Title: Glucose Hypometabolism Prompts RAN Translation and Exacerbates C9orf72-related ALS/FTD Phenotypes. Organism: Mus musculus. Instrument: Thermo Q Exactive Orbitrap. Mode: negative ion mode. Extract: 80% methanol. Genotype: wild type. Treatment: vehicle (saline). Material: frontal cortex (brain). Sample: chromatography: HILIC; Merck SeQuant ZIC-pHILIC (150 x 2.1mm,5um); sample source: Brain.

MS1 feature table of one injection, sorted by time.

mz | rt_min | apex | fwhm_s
196.073 | 8.20 | 3.0e4 | 13
256.236 | 8.20 | 2.5e4 | 18
286.912 | 8.20 | 2.4e4 | 16
228.000 | 8.22 | 1.0e5 | 32
229.996 | 8.22 | 3.8e4 | 13
254.961 | 8.22 | 3.2e4 | 12
271.105 | 8.22 | 3.1e4 | 36
116.928 | 8.22 | 3.1e4 | 6
203.023 | 8.22 | 2.9e4 | 11
172.025 | 8.22 | 2.7e4 | 13
135.020 | 8.22 | 2.7e4 | 10
229.000 | 8.22 | 2.2e4 | 10
294.993 | 8.22 | 2.1e4 | 23
189.035 | 8.22 | 2.1e4 | 9
308.062 | 8.22 | 1.7e4 | 6
211.082 | 8.24 | 1.5e5 | 12
187.038 | 8.24 | 7.4e4 | 10
161.009 | 8.24 | 6.9e4 | 24
249.078 | 8.24 | 4.7e4 | 10
409.110 | 8.24 | 4.4e4 | 9
165.040 | 8.24 | 2.9e4 | 16
255.035 | 8.24 | 2.1e4 | 12
328.984 | 8.24 | 1.9e4 | 11
124.051 | 8.24 | 1.9e4 | 6
204.087 | 8.26 | 5.4e4 | 12
147.066 | 8.26 | 4.4e4 | 17
240.969 | 8.26 | 3.8e4 | 20
687.144 | 8.26 | 2.7e4 | 7
138.056 | 8.26 | 2.6e4 | 7
209.989 | 8.26 | 2.1e4 | 11
201.025 | 8.28 | 2.9e5 | 80
322.114 | 8.28 | 9.0e4 | 13
156.963 | 8.28 | 5.7e4 | 15
88.012 | 8.28 | 2.9e4 | 24
244.965 | 8.28 | 2.0e4 | 9
141.061 | 8.28 | 2.0e4 | 29
125.900 | 8.30 | 7.4e4 | 27
223.138 | 8.30 | 6.5e4 | 13
357.089 | 8.30 | 6.5e4 | 15
325.967 | 8.30 | 3.4e4 | 11
141.022 | 8.30 | 3.1e4 | 16
132.982 | 8.30 | 2.6e4 | 70
213.026 | 8.30 | 1.9e4 | 22
151.019 | 8.32 | 1.5e5 | 11
344.029 | 8.32 | 6.6e4 | 13
128.043 | 8.32 | 4.3e4 | 13
112.015 | 8.32 | 4.0e4 | 129
119.039 | 8.32 | 3.6e4 | 9
159.030 | 8.32 | 3.3e4 | 13
128.025 | 8.32 | 2.0e4 | 7
326.018 | 8.32 | 2.0e4 | 10
292.041 | 8.34 | 7.3e4 | 11
150.979 | 8.34 | 5.4e4 | 17
224.023 | 8.34 | 4.6e4 | 17
374.044 | 8.34 | 3.4e4 | 13
115.015 | 8.34 | 3.3e4 | 16
361.063 | 8.34 | 3.1e4 | 13
139.051 | 8.34 | 3.0e4 | 26
175.041 | 8.34 | 2.7e4 | 5
179.045 | 8.34 | 2.5e4 | 11
368.027 | 8.34 | 2.5e4 | 5
185.045 | 8.34 | 2.4e4 | 34
168.066 | 8.34 | 2.2e4 | 90
157.994 | 8.34 | 2.0e4 | 11
151.014 | 8.34 | 1.9e4 | 12
152.023 | 8.36 | 2.9e5 | 18
325.042 | 8.36 | 1.9e5 | 15
279.059 | 8.36 | 1.4e5 | 10
135.031 | 8.36 | 9.2e4 | 46
257.078 | 8.36 | 6.5e4 | 9
177.034 | 8.36 | 5.7e4 | 31
158.910 | 8.36 | 5.6e4 | 6
150.017 | 8.36 | 5.0e4 | 15
125.044 | 8.36 | 2.8e4 | 95
119.000 | 8.36 | 2.5e4 | 22
391.020 | 8.36 | 2.3e4 | 24
125.047 | 8.36 | 2.3e4 | 45
281.065 | 8.36 | 2.2e4 | 9
232.020 | 8.36 | 2.1e4 | 10
319.078 | 8.38 | 1.9e5 | 12
108.020 | 8.38 | 8.2e4 | 15
381.031 | 8.38 | 3.1e4 | 20
315.032 | 8.38 | 2.9e4 | 16
384.052 | 8.38 | 2.6e4 | 10
143.046 | 8.38 | 2.5e4 | 9
113.989 | 8.38 | 1.8e4 | 13
153.001 | 8.38 | 1.8e4 | 12
303.000 | 8.40 | 7.5e4 | 15
176.056 | 8.40 | 6.5e4 | 15
218.006 | 8.40 | 5.4e4 | 70
215.994 | 8.40 | 4.9e4 | 25
158.989 | 8.40 | 2.6e4 | 32
286.024 | 8.40 | 2.5e4 | 10
379.978 | 8.42 | 6.4e4 | 15
321.051 | 8.42 | 6.2e4 | 7
157.087 | 8.42 | 5.7e4 | 127
303.997 | 8.42 | 4.7e4 | 15
199.170 | 8.42 | 2.5e4 | 21
165.055 | 8.42 | 2.2e4 | 33
135.050 | 8.42 | 2.1e4 | 23
209.989 | 8.42 | 1.8e4 | 9
189.004 | 8.44 | 1.7e5 | 27
343.053 | 8.44 | 7.4e4 | 18
119.039 | 8.44 | 3.4e4 | 12
119.069 | 8.44 | 2.6e4 | 25
170.021 | 8.44 | 2.2e4 | 7
390.981 | 8.44 | 1.9e4 | 6
158.126 | 8.44 | 1.8e4 | 9
307.043 | 8.46 | 2.5e5 | 9
347.036 | 8.46 | 2.3e5 | 9
105.019 | 8.46 | 1.4e5 | 31
170.997 | 8.46 | 1.2e5 | 29
210.931 | 8.46 | 4.3e4 | 10
139.007 | 8.46 | 3.0e4 | 18
289.140 | 8.46 | 2.9e4 | 7
140.072 | 8.46 | 2.6e4 | 20
187.109 | 8.46 | 2.5e4 | 9
253.093 | 8.46 | 2.4e4 | 15
401.057 | 8.46 | 2.2e4 | 6
89.036 | 8.46 | 2.2e4 | 7
212.835 | 8.46 | 2.1e4 | 27
214.833 | 8.46 | 1.9e4 | 9
238.108 | 8.46 | 1.9e4 | 12
328.975 | 8.48 | 5.3e4 | 7
132.868 | 8.48 | 4.7e4 | 9
152.035 | 8.48 | 4.2e4 | 16
208.028 | 8.48 | 3.0e4 | 9
329.026 | 8.48 | 2.8e4 | 9
412.109 | 8.48 | 2.4e4 | 7
235.953 | 8.50 | 2.6e5 | 9
131.010 | 8.50 | 7.9e4 | 9
302.122 | 8.50 | 7.3e4 | 10
313.931 | 8.50 | 6.6e4 | 9
265.030 | 8.50 | 3.0e4 | 7
258.056 | 8.50 | 2.6e4 | 14
255.012 | 8.50 | 2.6e4 | 15
218.139 | 8.50 | 2.5e4 | 6
340.924 | 8.50 | 2.2e4 | 6
234.976 | 8.50 | 1.9e4 | 13
283.043 | 8.50 | 1.9e4 | 5
133.052 | 8.50 | 1.8e4 | 35
183.027 | 8.52 | 4.3e4 | 7
236.953 | 8.52 | 3.1e4 | 7
250.129 | 8.52 | 2.7e4 | 10
134.025 | 8.52 | 2.1e4 | 20
213.013 | 8.52 | 2.0e4 | 16
163.061 | 8.52 | 1.8e4 | 18
365.036 | 8.54 | 7.4e4 | 14
256.059 | 8.54 | 7.3e4 | 12
166.054 | 8.54 | 5.4e4 | 84
372.116 | 8.54 | 4.1e4 | 7
376.100 | 8.54 | 2.1e4 | 7
234.158 | 8.54 | 1.8e4 | 17
206.103 | 8.56 | 1.9e5 | 11
349.125 | 8.56 | 1.7e5 | 12
303.054 | 8.56 | 4.9e4 | 5
189.088 | 8.56 | 4.1e4 | 15
379.099 | 8.56 | 4.1e4 | 11
223.082 | 8.56 | 3.5e4 | 20
269.075 | 8.56 | 2.7e4 | 9
204.124 | 8.56 | 2.6e4 | 9
132.067 | 8.56 | 2.6e4 | 5
338.109 | 8.56 | 2.4e4 | 7
172.061 | 8.56 | 2.3e4 | 43
202.072 | 8.56 | 2.2e4 | 24
251.041 | 8.56 | 2.1e4 | 26
148.040 | 8.56 | 2.0e4 | 11
175.025 | 8.58 | 2.1e5 | 6
220.082 | 8.58 | 1.5e5 | 7
263.097 | 8.58 | 1.5e5 | 6
280.103 | 8.58 | 1.3e5 | 7
174.012 | 8.58 | 9.1e4 | 38
209.066 | 8.58 | 7.3e4 | 12
127.003 | 8.58 | 6.1e4 | 124
263.041 | 8.58 | 5.6e4 | 7
198.090 | 8.58 | 4.9e4 | 6
253.050 | 8.58 | 3.8e4 | 10
252.145 | 8.58 | 3.7e4 | 5
195.044 | 8.58 | 3.7e4 | 18
100.040 | 8.58 | 3.2e4 | 17
169.062 | 8.58 | 3.0e4 | 15
172.025 | 8.58 | 2.7e4 | 10
250.057 | 8.58 | 2.7e4 | 12
219.098 | 8.58 | 2.4e4 | 7
141.022 | 8.58 | 2.1e4 | 50
205.072 | 8.58 | 2.0e4 | 6
154.062 | 8.58 | 1.9e4 | 11
123.989 | 8.58 | 1.7e4 | 15
179.056 | 8.60 | 2.2e5 | 19
347.025 | 8.60 | 1.3e5 | 9
130.014 | 8.60 | 8.4e4 | 16
308.098 | 8.60 | 7.3e4 | 6
228.083 | 8.60 | 4.9e4 | 6
225.109 | 8.60 | 4.4e4 | 5
364.052 | 8.60 | 4.1e4 | 11
361.088 | 8.60 | 3.8e4 | 10
266.088 | 8.60 | 3.6e4 | 7
367.135 | 8.60 | 2.6e4 | 6
100.012 | 8.60 | 2.5e4 | 38
118.014 | 8.60 | 2.1e4 | 10
